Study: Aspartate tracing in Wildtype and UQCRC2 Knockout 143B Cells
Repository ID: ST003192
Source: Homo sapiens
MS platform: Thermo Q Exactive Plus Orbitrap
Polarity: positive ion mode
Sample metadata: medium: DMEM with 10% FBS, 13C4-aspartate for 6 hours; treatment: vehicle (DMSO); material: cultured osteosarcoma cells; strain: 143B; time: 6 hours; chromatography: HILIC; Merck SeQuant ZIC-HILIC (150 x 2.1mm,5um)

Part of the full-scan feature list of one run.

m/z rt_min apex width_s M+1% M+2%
259.128 9.45 9.6e4 13 - -
214.969 9.45 8.7e4 12 - -
176.961 9.45 5.6e4 20 - -
117.960 9.45 5.6e4 20 - -
192.987 9.45 4.7e4 9 - -
265.079 9.45 4.6e4 13 - -
365.104 9.48 1.1e5 13 - -
204.134 9.48 9.2e4 12 - -
275.171 9.48 8.2e4 12 - -
234.001 9.48 8.0e4 15 - -
303.177 9.48 7.5e4 22 - -
442.184 9.48 5.2e4 10 - -
122.081 9.48 3.9e4 83 - -
381.079 9.48 3.4e4 9 - -
91.095 9.48 3.2e4 15 - -
231.097 9.50 4.2e5 16 12 -
82.014 9.50 3.1e5 33 - -
262.151 9.50 1.2e5 13 - -
164.067 9.50 1.0e5 38 - -
255.064 9.50 1.0e5 13 - -
299.121 9.50 7.9e4 13 - -
235.092 9.50 7.2e4 23 - -
261.155 9.50 6.1e4 9 - -
169.058 9.50 4.1e4 7 - -
177.091 9.50 3.9e4 17 - -
295.226 9.50 3.8e4 35 - -
173.156 9.50 3.7e4 36 - -
160.097 9.50 3.6e4 15 - -
367.164 9.50 3.2e4 12 - -
250.051 9.53 3.6e5 10 - -
271.143 9.53 2.3e5 13 - -
346.046 9.53 1.4e5 16 - -
115.964 9.53 1.4e5 23 - -
156.991 9.53 1.2e5 25 - -
181.031 9.53 5.8e4 13 - -
141.051 9.53 4.4e4 13 - -
227.127 9.53 3.9e4 39 - -
100.025 9.53 3.3e4 12 - -
232.140 9.55 2.8e5 10 - -
241.031 9.55 1.1e5 15 - -
253.008 9.55 8.2e4 16 - -
289.161 9.55 7.4e4 9 - -
318.177 9.55 6.7e4 7 - -
158.986 9.55 5.1e4 26 - -
258.662 9.55 4.4e4 20 - -
516.425 9.55 3.7e4 16 - -
241.216 9.55 3.7e4 15 - -
187.071 9.57 1.3e5 15 - -
159.157 9.57 4.0e4 12 - -
202.122 9.57 3.2e4 15 - -
338.076 9.60 1.4e5 16 - -
124.042 9.60 1.1e5 16 - -
121.101 9.60 5.4e4 84 - -
178.086 9.60 3.3e4 19 - -
195.102 9.60 3.0e4 16 - -
259.957 9.62 9.8e4 10 - -
97.029 9.62 6.9e4 26 - -
300.983 9.62 5.9e4 7 - -
205.004 9.62 4.6e4 7 - -
161.980 9.62 4.5e4 13 - -
105.045 9.62 4.0e4 26 - -
97.040 9.62 3.3e4 28 - -
135.117 9.62 3.2e4 15 - -
357.933 9.65 1.6e5 29 - -
263.123 9.65 6.9e4 16 - -
200.143 9.65 4.6e4 54 - -
216.123 9.65 3.6e4 19 - -
221.117 9.65 3.3e4 15 - -
456.840 9.67 9.4e4 10 - -
184.064 9.67 7.8e4 10 - -
436.865 9.67 6.6e4 33 - -
256.927 9.70 1.0e5 26 - -
358.875 9.70 8.2e4 26 - -
221.075 9.70 5.7e4 38 - -
476.827 9.70 5.1e4 20 - -
396.860 9.70 4.5e4 19 - -
282.279 9.70 4.1e4 45 - -
181.059 9.70 4.0e4 33 - -
163.123 9.70 3.7e4 35 - -
136.084 9.70 3.6e4 22 - -
304.175 9.70 3.5e4 10 - -
118.123 9.70 3.4e4 19 - -
148.076 9.70 3.2e4 22 - -
414.884 9.72 2.6e5 26 - -
245.056 9.72 1.7e5 22 - -
182.118 9.72 4.2e4 28 - -
325.143 9.72 3.7e4 10 - -
227.154 9.72 3.0e4 17 - -
184.133 9.72 2.9e4 17 - -
165.102 9.72 2.6e4 16 - -
267.064 9.74 8.5e4 19 - -
90.018 9.74 4.7e4 55 - -
280.096 9.74 4.0e4 23 - -
162.091 9.74 3.1e4 9 - -
332.185 9.74 2.9e4 10 - -
438.842 9.77 2.0e5 17 - -
335.073 9.77 1.9e5 17 - -
263.081 9.77 1.2e5 33 - -
638.927 9.77 8.7e4 16 - -
290.146 9.77 4.6e4 19 - -
